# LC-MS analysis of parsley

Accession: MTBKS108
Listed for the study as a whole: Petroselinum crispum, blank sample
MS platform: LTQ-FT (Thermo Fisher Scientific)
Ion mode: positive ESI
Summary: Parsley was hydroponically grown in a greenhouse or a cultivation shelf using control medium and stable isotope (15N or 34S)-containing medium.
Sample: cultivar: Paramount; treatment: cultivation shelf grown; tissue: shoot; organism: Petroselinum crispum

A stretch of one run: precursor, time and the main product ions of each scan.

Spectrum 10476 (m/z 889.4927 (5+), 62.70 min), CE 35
[592.2637:7];[648.5869:13];[704.9694:45];[705.7400:8];[737.0975:22];[988.8246:12];
[1012.9119:100];[1014.0197:6];[1045.4589:11];[1050.6150:12];[1051.4265:5];[1088.3777:11];
[1364.3705:12];[1408.9674:6]

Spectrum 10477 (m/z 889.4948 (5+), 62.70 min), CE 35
[591.9870:8];[648.5436:24];[705.0981:44];[706.0251:5];[737.0043:7];[737.7617:5];
[793.7441:6];[988.6859:7];[989.5533:5];[1012.4954:10];[1013.1897:100];[1045.1149:5];
[1050.7596:22];[1364.0748:5]

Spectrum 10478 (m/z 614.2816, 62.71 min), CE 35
[295.3181:16];[345.0926:15];[441.3316:15];[450.0448:12];[507.1435:12];[547.6017:17];
[552.1784:12];[553.6494:21];[568.2309:34];[569.4539:25];[570.4289:23];[595.3015:73];
[596.4263:100];[597.3154:14]

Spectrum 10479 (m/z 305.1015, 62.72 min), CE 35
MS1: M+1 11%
[99.9538:4];[202.9845:100];[287.2200:3]

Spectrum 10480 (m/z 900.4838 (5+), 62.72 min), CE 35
[648.6428:49];[705.1107:40];[770.7426:22];[793.5178:31];[841.3757:54];[842.0836:27];
[877.7691:25];[934.1988:23];[988.5960:29];[989.3414:29];[1029.7649:36];[1030.8197:100];
[1045.3091:46];[1068.4778:21]

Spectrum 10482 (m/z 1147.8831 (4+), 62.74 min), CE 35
[827.1635:11];[876.8918:35];[926.3467:29];[961.5325:22];[962.3555:22];[1334.6769:100];
[1335.4589:44];[1370.2321:35];[1370.9738:20];[1419.8149:35];[1420.5787:24];[1469.1420:24];
[1469.9851:15];[1525.9139:15]

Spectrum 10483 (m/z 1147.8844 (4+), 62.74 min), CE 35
[568.7524:17];[825.0918:23];[827.2942:38];[876.3345:32];[896.3693:15];[961.5416:32];
[962.3223:26];[1046.5844:17];[1334.5682:100];[1365.7523:16];[1370.0464:31];[1419.7950:60];
[1582.6508:14];[1609.6378:15]

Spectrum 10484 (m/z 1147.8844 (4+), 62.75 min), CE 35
[479.2646:20];[879.5582:16];[965.5967:14];[980.5817:20];[1040.8596:51];[1042.0609:14];
[1052.3805:23];[1112.0610:20];[1138.6284:32];[1258.6895:21];[1302.6205:41];[1334.4298:19];
[1379.8228:41];[1604.6219:100]

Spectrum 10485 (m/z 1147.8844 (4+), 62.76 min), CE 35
[827.2789:20];[876.8682:29];[926.4019:24];[961.9606:36];[962.7926:18];[1334.7201:37];
[1335.6366:100];[1370.1769:16];[1371.1923:51];[1420.2111:32];[1420.9425:25];[1469.8109:22];
[1470.7704:16];[1526.6936:15]

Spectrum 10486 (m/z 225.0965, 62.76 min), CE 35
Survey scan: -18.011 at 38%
[163.0692:6];[165.1218:7];[179.0588:6];[181.0006:3];[182.1572:2];[182.9866:6];
[183.9963:27];[189.1493:19];[197.1592:10];[206.9939:100];[208.0254:3];[209.0684:17];
[210.0439:2];[211.0134:3]

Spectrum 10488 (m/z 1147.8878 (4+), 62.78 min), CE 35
[770.8888:15];[826.9310:17];[876.5342:21];[926.4216:32];[961.7321:31];[962.5012:13];
[1334.3145:40];[1335.1578:100];[1370.1271:33];[1370.8325:33];[1420.0634:40];[1469.1635:21];
[1469.9686:10];[1526.1353:15]

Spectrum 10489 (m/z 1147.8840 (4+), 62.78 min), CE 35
[638.3696:48];[735.5002:45];[761.3458:60];[877.1544:74];[926.4874:100];[952.8767:92];
[1043.8595:51];[1286.0011:100];[1369.9886:41];[1370.6074:42];[1419.2350:71];[1420.2384:52];
[1471.1851:40];[1525.9325:44]

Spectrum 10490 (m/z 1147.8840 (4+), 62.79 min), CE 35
[571.5413:32];[706.3861:26];[708.5703:44];[800.4353:100];[812.9960:47];[829.2509:24];
[835.1565:92];[858.4834:42];[975.3250:26];[1072.1395:41];[1080.0718:55];[1087.7017:90];
[1128.7229:99];[1223.3972:86]

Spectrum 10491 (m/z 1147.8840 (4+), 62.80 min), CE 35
[770.4796:17];[827.0342:22];[876.8149:39];[926.2725:35];[961.4896:26];[962.2549:20];
[1334.3292:39];[1335.0280:100];[1335.9790:12];[1370.2659:43];[1371.0524:12];[1419.8435:56];
[1469.3768:25];[1525.7997:14]

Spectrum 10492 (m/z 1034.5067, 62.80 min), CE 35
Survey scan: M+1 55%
[636.4937:2];[707.4066:2];[818.3663:3];[836.4325:19];[854.3575:3];[869.3268:3];
[872.4745:3];[886.7136:3];[887.5405:4];[930.6008:4];[980.5433:2];[998.3801:100];
[999.2311:4];[1016.4420:89]

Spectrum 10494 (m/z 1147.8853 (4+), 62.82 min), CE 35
[827.1409:22];[876.7028:42];[905.4421:14];[926.3058:23];[961.8075:48];[962.6207:15];
[1334.7523:100];[1335.6288:58];[1370.2200:33];[1370.9969:33];[1419.6938:34];[1420.5836:34];
[1469.1140:19];[1469.7485:18]

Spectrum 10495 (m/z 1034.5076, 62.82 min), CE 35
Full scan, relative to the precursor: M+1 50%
[707.4465:2];[818.5354:3];[836.5406:28];[854.4523:3];[869.2711:3];[872.3137:5];
[899.3127:2];[948.3020:3];[980.3616:3];[990.4355:4];[998.4778:100];[1013.1516:2];
[1015.5912:9];[1016.4196:100]

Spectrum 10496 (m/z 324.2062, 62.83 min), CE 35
[212.0613:4];[268.1709:100];[306.2568:3]

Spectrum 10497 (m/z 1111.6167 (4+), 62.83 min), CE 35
[592.1505:6];[648.7285:13];[705.2288:25];[706.1233:10];[859.8784:4];[1013.6965:22];
[1364.8019:10];[1365.6138:12];[1408.9537:5];[1409.9252:7];[1518.8531:22];[1519.4631:40];
[1520.2273:100];[1576.2517:8]

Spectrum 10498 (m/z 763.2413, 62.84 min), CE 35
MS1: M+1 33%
[271.1072:100];[433.0607:6];[475.2285:5];[515.2840:6];[519.1356:59];[589.6066:3];
[621.5008:13];[622.5965:4];[677.2170:9];[718.5632:3];[730.3860:8];[744.3104:2];
[745.3092:4]

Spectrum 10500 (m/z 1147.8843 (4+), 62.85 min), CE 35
[770.7927:15];[827.1373:23];[876.7507:41];[926.2965:32];[961.8331:50];[962.6819:17];
[1334.7468:100];[1335.6444:85];[1370.2504:30];[1370.8749:29];[1419.7656:28];[1420.6838:39];
[1469.2993:20];[1470.0078:24]

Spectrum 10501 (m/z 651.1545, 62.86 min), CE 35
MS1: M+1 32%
[271.1656:100];[403.1685:3];[433.2838:5];[475.2277:3];[519.1605:65];[565.0939:6];
[633.2277:2]

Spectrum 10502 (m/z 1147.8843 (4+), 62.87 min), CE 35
[356.2436:21];[506.8870:81];[756.9468:20];[896.6617:24];[983.5947:31];[1086.4426:100];
[1099.5278:44];[1103.8940:47];[1131.1139:45];[1144.3005:20];[1434.8123:59]

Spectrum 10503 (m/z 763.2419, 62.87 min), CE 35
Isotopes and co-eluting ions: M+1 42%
[271.0563:100];[313.1643:3];[433.2027:7];[475.2412:4];[515.2430:6];[519.1508:60];
[589.3305:3];[621.4603:13];[677.2518:10];[718.7982:6];[730.4314:7];[745.2859:2]

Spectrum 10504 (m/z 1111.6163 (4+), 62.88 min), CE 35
[648.7047:12];[696.2961:5];[705.2350:25];[706.1140:9];[1013.4138:17];[1014.1626:8];
[1051.2671:5];[1364.7740:6];[1365.4735:6];[1408.7723:4];[1409.8435:5];[1518.8693:17];
[1519.7631:100];[1520.5834:34]

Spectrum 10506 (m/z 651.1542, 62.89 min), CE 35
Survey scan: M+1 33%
[271.1459:100];[403.0717:2];[433.2253:5];[475.1871:3];[519.1458:64];[565.1573:4]

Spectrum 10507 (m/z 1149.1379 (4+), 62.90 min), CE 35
[770.7394:17];[827.2924:22];[876.8929:33];[926.2241:29];[961.8623:52];[962.7498:16];
[1334.6293:82];[1335.4799:100];[1370.2219:39];[1371.0985:27];[1419.7853:40];[1420.4337:23];
[1469.3042:22];[1470.2035:18]

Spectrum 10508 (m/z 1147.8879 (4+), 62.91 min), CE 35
[817.3667:13];[900.6400:6];[981.8503:15];[993.6211:25];[1029.5792:5];[1085.5620:36];
[1118.5103:100];[1129.4155:39];[1475.5114:38];[1636.9481:52]

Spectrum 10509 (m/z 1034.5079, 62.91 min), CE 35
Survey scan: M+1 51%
[836.3398:6];[854.3785:2];[980.3372:4];[998.4279:47];[999.4111:9];[1016.3853:100];
[1017.5520:8]

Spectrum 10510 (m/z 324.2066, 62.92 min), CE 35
[212.1050:3];[268.1518:100];[306.3148:2]

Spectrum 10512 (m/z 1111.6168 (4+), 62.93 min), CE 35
[648.6357:16];[695.9841:6];[704.8535:19];[705.4601:20];[859.7246:4];[1012.9104:25];
[1126.4600:4];[1363.5739:4];[1364.5052:12];[1408.8204:9];[1409.9764:8];[1414.0134:5];
[1518.8065:100];[1519.4521:81]

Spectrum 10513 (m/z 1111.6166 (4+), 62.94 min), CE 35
[625.5442:33];[761.6901:23];[781.4160:22];[879.5608:34];[892.9784:40];[919.5480:40];
[967.1893:65];[1068.6660:78];[1076.2340:28];[1364.7155:20];[1409.0577:26];[1518.2911:100];
[1519.1067:20];[1519.7330:80]

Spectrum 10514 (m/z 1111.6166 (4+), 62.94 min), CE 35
[565.7069:25];[718.6144:23];[799.2959:33];[909.7562:20];[919.6418:52];[1012.8716:25];
[1053.3147:40];[1057.9973:24];[1065.6975:29];[1067.0007:28];[1068.7676:29];[1093.4836:64];
[1203.4960:33];[1355.4713:100]

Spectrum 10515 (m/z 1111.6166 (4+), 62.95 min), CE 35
[592.0630:6];[648.5651:23];[696.3491:6];[705.1028:30];[706.0125:5];[859.8928:7];
[1013.2203:29];[1051.1960:6];[1364.3519:23];[1408.8976:8];[1409.8649:7];[1518.8190:76];
[1519.6147:100];[1575.4749:7]

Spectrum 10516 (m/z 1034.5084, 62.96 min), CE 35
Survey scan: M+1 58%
[836.4271:4];[998.4124:35];[999.5298:3];[1016.4445:100];[1017.5795:6]

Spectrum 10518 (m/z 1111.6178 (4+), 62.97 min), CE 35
[648.6020:23];[729.6815:24];[738.6055:28];[859.3213:38];[932.6633:35];[979.0793:41];
[992.9967:18];[1012.9650:48];[1031.4666:27];[1067.5747:48];[1083.8055:25];[1408.9659:22];
[1518.8477:100];[1700.3217:26]

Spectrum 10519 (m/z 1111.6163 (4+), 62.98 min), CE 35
[639.6651:12];[648.5850:24];[696.2888:6];[705.0597:46];[859.7346:5];[1013.0775:18];
[1364.0552:12];[1365.0032:8];[1408.9531:5];[1409.8906:6];[1518.7963:99];[1519.4622:100];
[1576.0389:15];[1632.3329:5]

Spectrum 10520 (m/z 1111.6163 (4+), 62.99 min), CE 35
[555.4501:35];[690.9999:22];[711.0936:37];[783.2601:22];[793.3389:48];[815.3790:20];
[910.8929:16];[943.5581:39];[1023.7937:48];[1061.8877:57];[1066.9448:20];[1090.3599:13];
[1093.6760:100];[1516.3723:30]

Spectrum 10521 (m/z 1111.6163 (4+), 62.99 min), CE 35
[592.0291:4];[648.4354:7];[649.0742:5];[696.1001:4];[705.1434:15];[706.1863:4];
[1013.3640:14];[1051.0012:4];[1364.2316:7];[1364.8433:5];[1408.9955:4];[1487.1183:3];
[1519.2535:100];[1576.2063:4]

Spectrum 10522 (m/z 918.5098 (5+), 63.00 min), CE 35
[686.4142:60];[704.9678:37];[770.4817:43];[826.9327:36];[876.6379:63];[890.0235:35];
[938.0767:39];[952.8034:37];[961.6940:52];[979.6809:37];[1044.3998:73];[1137.5967:53];
[1334.5687:100];[1419.5546:40]

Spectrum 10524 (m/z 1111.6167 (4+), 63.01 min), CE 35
[592.1383:4];[648.6447:12];[696.2407:4];[704.8872:9];[705.6111:16];[1013.3989:18];
[1051.1232:5];[1364.2827:7];[1365.1023:8];[1408.7833:5];[1409.8387:5];[1518.7603:34];
[1519.7426:100];[1575.8158:5]

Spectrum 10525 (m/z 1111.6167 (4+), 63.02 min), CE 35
[467.4810:26];[528.3007:100];[637.6436:23];[651.4561:66];[738.7633:20];[786.9380:42];
[800.4995:62];[803.9977:97];[931.1202:80];[940.3760:72];[1074.3630:97];[1084.0608:26];
[1093.7118:33];[1243.2366:47]

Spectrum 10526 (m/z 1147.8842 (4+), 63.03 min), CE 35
[827.7467:17];[876.8430:34];[925.9553:17];[926.5947:26];[961.5509:16];[962.4270:56];
[1334.7346:79];[1335.7295:100];[1370.2678:33];[1371.0684:42];[1419.7218:28];[1420.6989:46];
[1469.3324:20];[1470.0470:22]

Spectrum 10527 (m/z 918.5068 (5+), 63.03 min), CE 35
[742.9527:36];[770.4307:31];[817.9455:46];[827.0176:25];[856.5267:34];[867.7568:59];
[876.6678:57];[890.3076:63];[961.6086:100];[994.6118:33];[1017.7148:30];[1137.5890:42];
[1334.3398:27];[1335.1193:38]

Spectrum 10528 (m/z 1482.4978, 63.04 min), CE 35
[1293.9397:10];[1295.8999:28];[1296.6707:45];[1344.7808:62];[1345.7856:27];[1364.0254:14];
[1408.9050:65];[1409.9131:32];[1430.0861:10];[1437.9176:9];[1444.0125:100];[1455.3741:11];
[1456.0375:15];[1456.8099:9]

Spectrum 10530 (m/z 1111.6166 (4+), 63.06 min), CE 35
[648.3348:8];[649.0760:10];[705.1382:32];[706.0264:6];[1013.3059:20];[1051.0305:5];
[1364.2161:11];[1365.0475:12];[1408.8248:7];[1409.9882:5];[1518.8759:57];[1519.7070:100];
[1520.6470:9];[1576.2806:5]

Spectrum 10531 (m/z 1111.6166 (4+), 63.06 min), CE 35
[510.6598:21];[674.5323:17];[764.3075:28];[937.2153:12];[949.4213:41];[951.6438:32];
[981.0071:26];[1008.0011:20];[1071.1948:53];[1079.3855:33];[1094.0055:18];[1231.7802:82];
[1248.3705:99];[1496.6490:100]

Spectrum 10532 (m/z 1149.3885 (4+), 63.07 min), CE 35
[827.2308:24];[876.7676:46];[925.9768:21];[926.7318:34];[961.6077:29];[962.2087:47];
[1334.6993:88];[1335.3352:100];[1335.9430:39];[1370.6373:79];[1419.6527:25];[1420.3392:49];
[1421.1376:18];[1469.7450:25]

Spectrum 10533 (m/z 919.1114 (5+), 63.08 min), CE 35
[686.6982:64];[761.4549:59];[818.1880:47];[827.1100:56];[856.8727:48];[868.0524:45];
[876.7529:67];[890.2753:100];[938.3133:42];[961.6017:74];[962.2656:45];[995.5281:45];
[1137.9729:45];[1334.5813:76]

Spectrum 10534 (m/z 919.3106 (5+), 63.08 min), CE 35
[686.6443:58];[743.0272:34];[761.5110:52];[770.4400:60];[818.1050:57];[827.4049:58];
[856.7557:43];[876.6136:85];[890.3589:87];[961.6929:100];[994.9854:56];[1044.3542:33];
[1137.4330:67];[1334.6014:75]

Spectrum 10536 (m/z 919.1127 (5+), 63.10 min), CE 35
[686.7153:70];[705.2263:50];[761.7717:62];[770.5599:98];[818.1177:52];[827.1332:79];
[856.4591:47];[868.2199:43];[876.8109:67];[979.7409:56];[994.9246:57];[1137.4385:100];
[1334.7069:99];[1370.1587:53]

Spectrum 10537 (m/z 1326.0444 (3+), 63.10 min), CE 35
[743.3254:8];[1008.2958:15];[1080.0973:8];[1127.4329:16];[1214.6053:16];[1220.6824:11];
[1238.4965:11];[1369.3555:49];[1418.9188:37];[1475.4042:78];[1616.8552:100];[1617.6624:8];
[1690.7225:11];[1748.1604:7]

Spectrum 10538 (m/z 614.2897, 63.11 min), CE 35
[271.0712:11];[345.1450:12];[414.4864:13];[480.2849:16];[528.2286:16];[539.4665:15];
[555.4100:31];[556.2752:25];[569.3759:29];[579.5173:15];[595.5570:100];[596.4778:36];
[597.3356:69];[605.0012:22]

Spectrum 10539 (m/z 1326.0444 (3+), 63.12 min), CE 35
[1026.4713:9];[1214.7419:10];[1215.4725:14];[1220.6029:14];[1238.8993:13];[1369.6650:100];
[1370.6206:8];[1419.1893:46];[1420.1278:9];[1475.7699:95];[1476.5278:15];[1617.0122:57];
[1617.7310:96];[1748.4296:11]

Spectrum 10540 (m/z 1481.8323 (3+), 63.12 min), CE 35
[1295.8933:19];[1296.6960:52];[1344.8052:66];[1345.9061:29];[1364.1030:17];[1408.8484:68];
[1410.0178:32];[1430.1930:14];[1444.0726:100];[1455.7815:19];[1456.9276:14];[1585.9620:16];
[1718.0380:31];[1719.0316:26]

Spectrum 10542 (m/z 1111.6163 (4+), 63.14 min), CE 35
[591.9941:4];[648.5632:11];[696.3250:4];[705.0103:11];[705.6925:15];[1013.5253:24];
[1051.0781:4];[1364.7072:12];[1365.7474:5];[1408.8081:5];[1409.9089:6];[1518.8137:27];
[1519.8021:100];[1576.0668:4]

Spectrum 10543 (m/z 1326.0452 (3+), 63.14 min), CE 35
[1008.3351:9];[1026.4336:13];[1214.9280:21];[1220.7015:11];[1238.5264:17];[1369.5078:75];
[1370.1763:61];[1419.3385:55];[1475.9427:100];[1568.9064:11];[1617.1411:90];[1617.8093:93];
[1690.8553:11];[1748.2708:10]

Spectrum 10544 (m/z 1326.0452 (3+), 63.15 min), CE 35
[1026.5499:10];[1215.6399:9];[1238.7297:10];[1369.3070:14];[1369.9133:63];[1370.5387:47];
[1419.2277:33];[1419.9207:29];[1462.5575:16];[1475.6730:44];[1476.5009:67];[1604.1715:20];
[1617.4476:100];[1618.2250:66]

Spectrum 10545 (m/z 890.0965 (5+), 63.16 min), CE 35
[592.1077:10];[648.3056:13];[649.0656:10];[696.0053:7];[705.0311:59];[737.2079:12];
[988.8753:8];[1007.1570:9];[1013.0315:100];[1045.5405:6];[1050.4625:18];[1051.2341:7];
[1088.2177:6];[1364.1466:8]

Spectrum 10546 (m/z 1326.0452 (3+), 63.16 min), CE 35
[1008.4186:10];[1026.6580:8];[1080.3396:8];[1121.5100:6];[1139.6464:7];[1214.9341:24];
[1220.5652:10];[1238.5963:17];[1369.6125:100];[1419.0763:47];[1475.5865:95];[1616.9490:60];
[1617.5905:56];[1690.5902:7]

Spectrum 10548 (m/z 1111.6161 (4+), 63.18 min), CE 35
[592.1012:6];[648.6370:17];[705.2001:31];[706.0811:9];[1013.5195:26];[1364.8051:14];
[1365.6406:7];[1408.8890:7];[1409.8838:6];[1518.5049:10];[1519.3521:100];[1520.1451:70];
[1576.0953:5];[1576.7001:5]

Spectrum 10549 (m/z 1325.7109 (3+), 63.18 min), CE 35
[725.2654:5];[990.3306:5];[1008.5719:5];[1026.5099:7];[1127.5458:4];[1214.9373:10];
[1238.6541:7];[1369.6180:59];[1419.1176:26];[1475.3480:35];[1475.9902:30];[1525.3359:5];
[1616.6063:6];[1617.2592:100]

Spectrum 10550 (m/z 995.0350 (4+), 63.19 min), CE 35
[774.3306:25];[859.4153:23];[908.9668:72];[913.4067:28];[946.3345:10];[976.3201:11];
[1080.2825:100];[1129.5889:48];[1130.2623:41];[1214.6743:41];[1215.3484:32];[1220.6346:16];
[1238.4532:18];[1369.4694:25]

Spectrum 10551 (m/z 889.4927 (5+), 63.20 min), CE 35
[591.7366:11];[648.5223:15];[696.0557:6];[704.9009:23];[705.7079:11];[737.0591:11];
[793.5930:9];[871.3715:4];[988.7425:7];[1012.9622:100];[1045.5618:4];[1050.5193:9];
[1088.3293:5];[1363.9763:6]

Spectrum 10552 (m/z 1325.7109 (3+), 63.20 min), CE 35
[1026.4375:9];[1214.9690:9];[1220.6204:10];[1238.4434:9];[1369.3689:24];[1370.1277:84];
[1418.9391:9];[1419.7024:42];[1475.7594:69];[1476.4932:54];[1603.8893:14];[1604.5939:8];
[1617.4454:100];[1618.2208:62]

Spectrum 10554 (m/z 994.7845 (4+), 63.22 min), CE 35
[599.9799:12];[724.7080:12];[803.0166:13];[859.3619:37];[908.9628:67];[913.4651:43];
[918.1102:14];[976.3910:53];[1080.1833:96];[1129.7402:38];[1186.4082:28];[1214.7004:100];
[1238.8076:24];[1369.1420:25]

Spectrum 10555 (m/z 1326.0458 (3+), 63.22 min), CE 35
[725.4557:5];[990.5675:8];[1008.4226:6];[1080.4484:6];[1127.4845:7];[1214.6431:15];
[1220.4749:16];[1238.6121:14];[1369.3398:100];[1418.9156:42];[1475.4547:92];[1616.9467:95];
[1618.9862:6];[1690.4603:10]

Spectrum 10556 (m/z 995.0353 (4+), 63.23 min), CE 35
[794.0416:12];[803.0986:19];[859.5006:37];[908.9335:46];[913.3361:50];[1080.1674:85];
[1080.7983:33];[1129.7726:100];[1186.2095:21];[1214.8140:52];[1220.3429:12];[1238.5298:14];
[1369.2866:17];[1370.0579:11]

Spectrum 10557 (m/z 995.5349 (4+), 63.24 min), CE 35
[774.6886:17];[803.1677:12];[859.5541:21];[909.0802:49];[913.6348:47];[1080.4418:100];
[1081.3806:14];[1129.6047:32];[1130.3994:38];[1186.3976:17];[1214.8115:33];[1215.5205:26];
[1238.5469:19];[1369.7688:19]

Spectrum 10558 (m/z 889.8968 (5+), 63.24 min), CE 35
[639.6300:6];[648.3476:11];[704.9175:45];[793.6556:5];[870.9579:5];[871.5847:9];
[988.6465:7];[989.5594:5];[991.4023:10];[1012.9431:100];[1045.3833:10];[1050.5339:9];
[1088.1782:7];[1363.8516:6]

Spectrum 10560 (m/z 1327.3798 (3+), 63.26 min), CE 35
[1128.2214:6];[1215.2375:5];[1369.7118:23];[1370.5039:54];[1406.0337:9];[1419.2257:14];
[1420.0309:20];[1462.6740:22];[1475.7582:21];[1476.6974:56];[1604.3868:31];[1617.3568:23];
[1618.2281:100];[1691.7859:6]

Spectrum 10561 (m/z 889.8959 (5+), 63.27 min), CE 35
[591.9167:13];[648.2078:17];[649.0247:7];[704.9149:62];[705.5571:11];[793.8043:8];
[871.5652:13];[988.8411:12];[1007.2049:8];[1012.8804:100];[1013.5954:19];[1044.8834:7];
[1050.6956:24];[1094.7322:7]

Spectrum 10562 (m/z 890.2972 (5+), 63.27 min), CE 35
[591.7563:8];[648.3323:21];[648.9775:14];[673.0294:8];[695.9750:9];[705.0507:58];
[737.2142:16];[793.5749:8];[988.7983:12];[991.8411:9];[1012.6057:35];[1013.2119:100];
[1050.7781:21];[1364.0748:14]

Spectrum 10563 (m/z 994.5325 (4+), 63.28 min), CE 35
[774.3199:21];[803.2068:15];[859.6309:43];[909.1053:60];[913.3988:29];[1080.1687:100];
[1080.9641:34];[1129.8444:68];[1130.6293:13];[1186.4607:28];[1214.9257:80];[1215.8489:14];
[1238.6539:23];[1369.6359:25]

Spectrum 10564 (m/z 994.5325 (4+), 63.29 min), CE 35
[803.0068:24];[859.5723:52];[908.9297:64];[909.6427:51];[913.5729:75];[1080.0964:72];
[1080.7266:100];[1129.6006:49];[1130.3175:95];[1186.4667:42];[1214.9131:100];[1215.6396:29];
[1238.5637:25];[1369.6316:29]

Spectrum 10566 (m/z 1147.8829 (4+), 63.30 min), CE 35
[686.7175:11];[827.2076:17];[876.7853:35];[926.2286:28];[961.8173:38];[1334.6180:100];
[1335.4341:28];[1369.8524:12];[1370.5026:30];[1419.4146:26];[1420.0435:35];[1469.0986:18];
[1469.8248:19];[1582.5854:10]

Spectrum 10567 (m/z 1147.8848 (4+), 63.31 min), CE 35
[706.9790:25];[770.9154:73];[868.1111:37];[926.2371:100];[962.4058:27];[979.4017:23];
[1085.3065:51];[1129.7825:43];[1334.0367:52];[1334.9659:74];[1357.6224:70];[1370.0613:69];
[1419.4647:51];[1468.9332:61]

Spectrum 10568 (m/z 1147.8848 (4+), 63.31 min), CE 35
[729.9938:53];[753.1598:23];[774.7419:100];[873.6356:19];[880.4302:20];[920.4365:20];
[938.0074:26];[1009.6121:64];[1040.4755:21];[1060.8688:52];[1065.9149:28];[1103.4148:24];
[1129.7036:21];[1537.9551:23]

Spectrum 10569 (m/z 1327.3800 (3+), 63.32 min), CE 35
[1369.7290:29];[1370.4827:65];[1406.1268:17];[1419.4075:16];[1420.2089:27];[1462.3334:18];
[1463.0121:26];[1475.8093:24];[1476.4548:51];[1477.0798:27];[1604.2960:41];[1617.3204:25];
[1618.1951:100];[1619.1056:10]

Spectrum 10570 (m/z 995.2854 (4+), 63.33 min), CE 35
[774.5927:26];[803.0828:16];[859.4757:22];[860.1475:10];[909.0767:72];[913.5189:33];
[1080.3695:100];[1129.8748:75];[1186.0864:15];[1186.8179:12];[1214.9487:52];[1215.7556:15];
[1238.5255:14];[1369.5455:24]

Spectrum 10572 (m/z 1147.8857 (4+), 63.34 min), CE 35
[539.4086:17];[744.5728:17];[840.3276:18];[876.6550:29];[926.1146:71];[938.7358:19];
[961.7787:29];[986.3215:30];[1060.0530:23];[1071.5560:21];[1334.3878:94];[1335.1569:100];
[1370.1971:59];[1420.0851:33]

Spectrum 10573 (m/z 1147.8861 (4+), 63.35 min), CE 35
[827.0172:29];[876.5652:50];[926.1354:34];[926.8470:17];[961.5048:38];[962.1809:28];
[1334.3049:94];[1335.2126:100];[1369.9402:39];[1370.8661:21];[1419.6558:50];[1420.5304:18];
[1469.0834:34];[1469.9557:31]

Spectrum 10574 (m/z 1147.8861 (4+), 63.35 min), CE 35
[770.7642:10];[876.3715:15];[877.0950:21];[926.1847:32];[961.5021:18];[962.1946:17];
[1334.3673:32];[1335.1512:100];[1370.2863:42];[1371.2242:22];[1419.6976:35];[1420.6522:24];
[1469.2523:20];[1525.7891:10]

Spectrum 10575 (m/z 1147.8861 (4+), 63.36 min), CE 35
[562.3163:16];[705.3234:34];[709.3118:16];[753.4364:100];[835.0350:18];[897.0452:23];
[961.5421:21];[1054.5258:33];[1075.9976:33];[1088.2333:34];[1092.4312:18];[1102.8579:29];
[1115.2346:46];[1129.6261:21]

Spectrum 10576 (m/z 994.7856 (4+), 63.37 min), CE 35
[774.5416:24];[802.9652:23];[816.6232:9];[859.5667:26];[908.9430:61];[913.2068:16];
[976.4246:10];[1026.6746:9];[1080.2057:100];[1129.7961:49];[1139.1394:8];[1214.8085:46];
[1238.7057:17];[1369.3169:15]

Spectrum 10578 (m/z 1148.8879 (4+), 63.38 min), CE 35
[770.5394:10];[827.1881:17];[876.7242:26];[926.2043:26];[961.5958:22];[962.2238:22];
[1334.6373:100];[1335.5830:36];[1370.2676:31];[1371.1473:10];[1419.6908:31];[1420.5807:15];
[1469.3738:20];[1526.1779:11]

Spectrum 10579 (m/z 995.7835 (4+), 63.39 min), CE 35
[774.5737:21];[803.0800:17];[859.4556:16];[860.1096:20];[909.2313:66];[913.5870:35];
[1080.5881:100];[1081.4559:35];[1129.5656:18];[1130.3811:57];[1186.9763:21];[1215.6266:65];
[1238.6016:16];[1369.7161:23]

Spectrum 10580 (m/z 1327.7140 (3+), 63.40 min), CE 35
[1356.7351:15];[1370.1970:48];[1371.0453:52];[1406.5192:27];[1419.7975:22];[1420.5250:28];
[1463.0675:69];[1475.7584:18];[1476.8453:100];[1604.3871:63];[1605.0428:34];[1617.2346:13];
[1617.8738:38];[1618.6760:100]

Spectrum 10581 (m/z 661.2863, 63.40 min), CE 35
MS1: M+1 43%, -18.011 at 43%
[257.2105:16];[269.2640:11];[271.2978:19];[323.1327:43];[363.2995:9];[405.2866:18];
[514.2798:27];[585.1464:24];[611.3032:21];[625.4207:8];[628.2415:19];[629.2723:100];
[642.6019:11];[643.3069:58]

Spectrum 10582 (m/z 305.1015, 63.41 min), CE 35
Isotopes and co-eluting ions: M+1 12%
[202.9981:100]

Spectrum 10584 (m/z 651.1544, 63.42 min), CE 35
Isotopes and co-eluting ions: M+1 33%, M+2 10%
[271.0711:100];[433.0727:5];[475.2023:3];[519.1760:65];[565.2211:5]
